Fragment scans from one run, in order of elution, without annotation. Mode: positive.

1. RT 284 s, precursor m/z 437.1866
# m/z	Relative intensity
79.0545	0.027
105.0355	0.033
117.0707	0.039
121.1046	0.025
131.0879	0.059
133.1045	0.065
149.0611	0.029
153.0920	0.025
157.1021	0.028
175.1163	0.042
191.0717	0.026
197.0154	0.029
215.0255	0.055
251.1301	0.026
257.1149	0.030
291.2040	0.034
293.1401	0.025
317.1451	0.064
347.2275	0.025
377.1659	0.175
377.2305	0.027
378.1667	0.058
417.2679	0.070
418.2714	0.043
434.2675	0.038
435.1740	0.109
435.2797	1.000
437.1862	0.299

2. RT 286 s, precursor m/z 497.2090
# m/z	Relative intensity
117.0725	0.068
131.0877	0.028
133.1027	0.032
157.1039	0.022
175.1148	0.074
257.1195	0.033
259.0989	0.199
260.1033	0.033
261.1146	1.000
262.1178	0.100
317.1418	0.080
377.1647	0.106
437.1855	0.185
438.1900	0.053
497.2077	0.203

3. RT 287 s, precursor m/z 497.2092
# m/z	Relative intensity
117.0718	0.057
133.1043	0.021
175.1151	0.055
259.0986	1.000
260.1022	0.166
261.1142	0.777
262.1177	0.101
317.1416	0.061
377.1640	0.121
378.1685	0.029
437.1859	0.153
438.1905	0.043
497.2085	0.176

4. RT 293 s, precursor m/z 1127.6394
# m/z	Relative intensity
147.0783	0.049
183.1518	0.096
211.1473	0.128
218.1163	0.161
245.1335	0.040
282.1852	0.175
283.1885	0.040
331.2043	0.026
340.1668	0.082
341.1629	0.027
344.2033	0.035
410.2465	0.026
428.2574	1.000
429.2603	0.216
430.2664	0.032
453.2525	0.060
473.2461	0.094
541.3420	0.140
542.3445	0.039
566.3384	0.060
570.2990	0.032
683.3865	0.176
684.3890	0.070
856.9704	0.069
857.4727	0.053
857.9741	0.032
993.5913	0.083
994.5841	0.042

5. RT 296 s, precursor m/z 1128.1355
# m/z	Relative intensity
86.0984	0.047
147.0805	0.056
183.1510	0.128
211.1483	0.153
217.1357	0.047
218.1151	0.163
245.1292	0.036
282.1855	0.214
283.1899	0.037
341.1530	0.096
344.2035	0.055
395.2644	0.038
428.2560	1.000
429.2573	0.212
430.2595	0.039
454.2366	0.061
473.2469	0.096
541.3404	0.124
542.3381	0.036
567.3188	0.057
570.2952	0.050
683.3857	0.179
684.3868	0.079
801.9255	0.036
857.4642	0.059
857.9603	0.069
858.4601	0.044
994.5729	0.063

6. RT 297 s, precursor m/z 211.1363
# m/z	Relative intensity
77.0400	0.063
79.0568	0.023
95.0504	0.123
105.0354	1.000
106.0360	0.054
149.0616	0.519
150.0669	0.046

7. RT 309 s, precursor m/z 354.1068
# m/z	Relative intensity
91.0572	0.253
105.0358	0.948
105.0695	0.209
109.1033	0.286
119.0876	0.267
121.0301	0.552
135.0467	0.330
149.0589	0.338
155.1086	0.346
167.1099	0.225
197.0143	0.464
215.0232	0.857
285.0640	0.228
352.2198	0.571
354.1090	1.000

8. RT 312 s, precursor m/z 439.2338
# m/z	Relative intensity
91.0578	0.058
124.0412	0.074
125.0982	0.069
143.0891	0.051
149.0607	0.180
151.1109	0.068
157.1025	0.095
184.0732	0.385
197.0148	0.120
215.0250	0.070
227.1316	0.058
233.0815	0.167
237.1525	0.066
245.0708	0.076
267.0596	0.120
267.1262	0.065
285.0704	0.122
334.0995	0.073
371.0969	0.051
436.2776	0.663
437.2816	0.282
439.2331	1.000

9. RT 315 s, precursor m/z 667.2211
# m/z	Relative intensity
143.0700	0.033
227.1443	0.067
287.1648	0.046
335.1902	0.069
335.2218	0.195
336.2237	0.034
337.1068	1.000
338.1122	0.177
339.1157	0.022
353.1026	0.824
354.1056	0.213
355.1084	0.034
429.1954	0.024
489.2117	0.040
549.2350	0.073
550.2414	0.025
609.2562	0.208
610.2587	0.053

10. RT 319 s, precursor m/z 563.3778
# m/z	Relative intensity
105.0701	0.009
121.0663	0.007
125.0953	0.009
153.0915	0.009
165.0929	0.008
171.1035	0.010
213.1142	0.008
227.1343	0.028
245.1442	0.009
251.1248	0.010
261.1086	0.024
263.0797	0.008
286.1027	0.014
323.1839	0.028
337.1078	0.008
351.1801	0.007
351.2151	0.011
353.2019	0.009
369.2021	0.008
371.1717	0.008
397.2235	0.013
415.2405	0.011
421.2531	0.007
447.2706	0.018
471.1494	0.008
505.3216	0.008
561.3456	0.088
563.3787	1.000

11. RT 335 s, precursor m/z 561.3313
# m/z	Relative intensity
125.0980	0.252
149.0585	0.180
157.0879	0.225
171.1017	0.171
189.1123	0.194
213.1104	0.325
227.1299	0.283
249.1468	0.146
257.1895	0.152
261.1106	0.379
279.1540	0.336
307.0952	0.847
308.1014	0.188
321.1658	0.158
323.2203	0.246
341.1653	0.167
349.1638	0.144
349.2001	0.248
351.1811	0.241
351.2134	0.257
353.2005	0.149
369.1949	0.386
371.2095	0.222
383.2931	0.203
421.2579	0.249
505.3115	0.168
543.3221	0.213
559.3270	1.000

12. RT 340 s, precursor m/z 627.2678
# m/z	Relative intensity
125.0955	0.035
133.0851	0.081
149.0602	0.054
177.1135	0.038
213.1137	0.056
227.1271	0.179
263.0783	0.039
287.0788	0.037
389.1733	0.040
407.0549	0.066
439.1666	0.147
440.1643	0.035
453.1803	0.072
454.1862	0.038
457.1751	0.164
458.1728	0.043
471.1869	0.039
542.0090	0.103
560.0184	0.035
565.2246	0.053
623.0301	0.052
624.0336	1.000
624.3075	0.061
625.0380	0.150
625.2534	0.091
625.3153	0.048
625.3528	0.058
627.2672	0.429

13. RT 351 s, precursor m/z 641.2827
# m/z	Relative intensity
125.0961	0.045
153.0925	0.037
171.1024	0.039
227.0643	0.060
227.1268	0.568
228.1308	0.106
245.0681	0.074
263.0790	0.232
295.2217	0.039
301.0947	0.080
331.1911	0.038
335.2156	0.048
337.0978	0.069
337.2322	0.033
371.2189	0.036
383.2053	0.033
397.1523	0.045
415.1627	0.107
440.3178	0.067
453.1784	0.830
454.1819	0.185
455.1864	0.038
471.1892	0.449
472.1918	0.144
638.3474	0.056
639.3348	0.078
639.3760	0.055
641.2825	1.000

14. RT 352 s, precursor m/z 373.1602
# m/z	Relative intensity
81.0688	0.028
93.0719	0.031
105.0335	0.159
107.0845	0.044
109.0994	0.034
118.0532	0.028
121.0286	0.060
121.1006	0.035
123.1169	0.031
125.0937	0.028
133.1012	0.030
149.0593	0.161
163.0743	0.098
179.0692	0.184
197.0132	0.033
211.2064	0.029
215.0235	0.035
267.0499	0.032
268.1830	0.028
268.2626	1.000
269.2649	0.291
343.1743	0.031
358.1917	0.049
371.2778	0.131
373.1591	0.352

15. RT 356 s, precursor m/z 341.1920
# m/z	Relative intensity
81.0698	0.030
105.0329	0.897
106.0367	0.062
107.0884	0.041
109.0628	0.034
135.0770	0.028
149.0591	0.075
159.1165	0.034
161.0598	0.056
163.0741	1.000
164.0789	0.049
285.1305	0.050
317.1621	0.028
339.1090	0.033
339.1763	0.034
341.1930	0.402

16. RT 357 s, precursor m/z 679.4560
# m/z	Relative intensity
125.0975	0.009
133.1053	0.008
184.0702	0.008
199.1467	0.011
201.1223	0.008
227.1298	0.010
333.1972	0.018
335.2191	0.041
336.2234	0.007
337.1029	0.162
337.2000	0.008
338.1068	0.035
363.1176	0.027
365.0442	0.010
365.1345	0.290
365.2010	0.014
365.2278	0.019
366.1391	0.071
367.1423	0.017
367.2077	0.087
367.2657	0.008
368.2112	0.024
369.1464	0.007
369.1926	0.008
676.4138	0.009
677.3539	0.009
677.4302	0.034
679.4564	1.000

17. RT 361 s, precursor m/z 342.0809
# m/z	Relative intensity
77.0382	0.036
95.0484	0.060
105.0331	1.000
106.0368	0.076
149.0591	0.637
150.0619	0.070
150.9832	0.189
163.0742	0.125
168.9939	0.104
176.9984	0.042
194.9735	0.041
195.0093	0.098
212.9834	0.173
213.9851	0.023
220.9893	0.042
230.9926	0.056
238.9990	0.185
240.0000	0.023
257.0119	0.029
265.0098	0.040
283.0245	0.224
284.0281	0.024
285.0265	0.022

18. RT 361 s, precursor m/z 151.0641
# m/z	Relative intensity
77.0388	0.261
78.0422	0.029
95.0488	0.347
96.0521	0.041
105.0346	1.000
106.0374	0.166
149.0589	0.186

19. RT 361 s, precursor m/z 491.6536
# m/z	Relative intensity
105.0329	0.417
106.0363	0.038
124.9989	0.025
149.0589	0.633
150.0623	0.069
179.0007	0.041
184.0721	0.444
197.0109	0.066
215.0215	0.110
267.0527	0.056
273.0758	0.028
285.0632	0.099
334.0947	1.000
335.0974	0.131
336.0927	0.026
345.0624	0.032
371.0781	0.128
372.0814	0.028
389.0876	0.097
475.1034	0.278
476.1069	0.081

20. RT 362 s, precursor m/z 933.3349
# m/z	Relative intensity
469.0443	0.082
619.2206	1.000
620.2238	0.359
621.2219	0.103
622.2231	0.024
637.2306	0.113
638.2350	0.040

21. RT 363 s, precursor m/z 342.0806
# m/z	Relative intensity
77.0382	0.031
95.0483	0.057
105.0332	1.000
106.0373	0.080
149.0588	0.622
150.0620	0.061
150.9835	0.181
163.0741	0.112
168.9936	0.098
176.9978	0.039
194.9731	0.028
195.0098	0.104
204.9679	0.023
212.9828	0.181
220.9914	0.029
230.9943	0.062
238.9986	0.231
240.0013	0.027
257.0104	0.027
265.0111	0.039
283.0247	0.244
284.0265	0.031

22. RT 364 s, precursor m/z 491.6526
# m/z	Relative intensity
105.0329	0.397
106.0363	0.033
149.0587	0.627
150.0621	0.068
179.0002	0.039
184.0722	0.049
197.0106	0.074
215.0212	0.115
267.0519	0.059
273.0758	0.028
285.0629	0.094
334.0942	1.000
335.0970	0.132
336.0904	0.022
345.0616	0.038
371.0780	0.131
372.0822	0.027
389.0882	0.093
390.0922	0.023
475.1031	0.281
476.1066	0.075

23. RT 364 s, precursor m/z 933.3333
# m/z	Relative intensity
469.0445	0.098
470.0462	0.021
619.2201	1.000
620.2229	0.352
621.2213	0.108
622.2234	0.026
637.2299	0.116
638.2337	0.042
669.3264	0.036

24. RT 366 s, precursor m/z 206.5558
# m/z	Relative intensity
77.0410	0.125
95.0489	0.208
105.0338	1.000
106.0409	0.083
117.0011	0.043
160.9906	0.171
168.9895	0.056
179.0010	0.350
184.0013	0.061
197.0101	0.754
198.0133	0.080

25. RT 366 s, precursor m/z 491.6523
# m/z	Relative intensity
104.1068	0.081
105.0326	0.422
106.0365	0.031
124.9985	0.029
149.0587	0.638
150.0619	0.070
179.0010	0.030
184.0720	0.394
197.0105	0.061
215.0208	0.095
267.0512	0.061
273.0780	0.024
285.0619	0.101
311.2556	0.021
326.1625	0.031
334.0941	1.000
335.0965	0.104
335.1657	0.024
345.0612	0.039
355.2141	0.035
371.0777	0.117
372.0822	0.025
373.2235	0.048
389.0868	0.101
390.0901	0.025
475.1024	0.233
476.1044	0.071
476.3097	0.022

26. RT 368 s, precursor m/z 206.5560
# m/z	Relative intensity
77.0390	0.094
95.0476	0.217
105.0337	1.000
106.0362	0.082
117.0016	0.067
150.9830	0.179
151.9844	0.065
160.9894	0.321
179.0011	0.434
197.0114	0.771

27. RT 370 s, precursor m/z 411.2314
# m/z	Relative intensity
81.0722	0.044
95.0841	0.044
105.0313	0.185
133.0638	0.059
149.0588	0.162
149.1311	0.068
197.0124	0.051
215.0261	0.045
411.2310	1.000

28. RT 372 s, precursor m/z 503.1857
# m/z	Relative intensity
99.0433	0.033
105.0328	0.139
149.0581	1.000
150.0615	0.101
193.0836	0.045
282.0806	0.027
361.2711	0.052

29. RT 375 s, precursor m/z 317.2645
# m/z	Relative intensity
105.0324	0.407
106.0359	0.030
149.0580	1.000
150.0614	0.101

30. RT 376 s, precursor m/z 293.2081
# m/z	Relative intensity
79.0535	0.099
81.0696	0.080
93.0688	0.127
95.0497	0.219
95.0842	0.067
97.0610	0.071
105.0328	0.138
105.0679	0.139
107.0492	0.067
107.0833	0.073
111.0773	0.074
117.0682	0.070
119.0831	0.138
131.0829	0.083
145.1017	0.068
149.0525	0.079
149.0957	0.124
151.1103	0.827
159.1144	0.087
163.1114	0.084
165.1240	0.159
178.9985	0.124
192.9990	0.071
197.0101	0.164
215.0198	0.317
233.0672	0.100
247.1992	0.063
293.2078	1.000

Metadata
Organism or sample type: Homo sapiens
Instrument: maXis
Preparation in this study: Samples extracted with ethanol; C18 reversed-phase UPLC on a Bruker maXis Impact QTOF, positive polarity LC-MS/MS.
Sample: clinical group: healthy late preterm infant; material: oral cavity swab; method: C18 RP-UPLC maXis Impact positive mode
MassIVE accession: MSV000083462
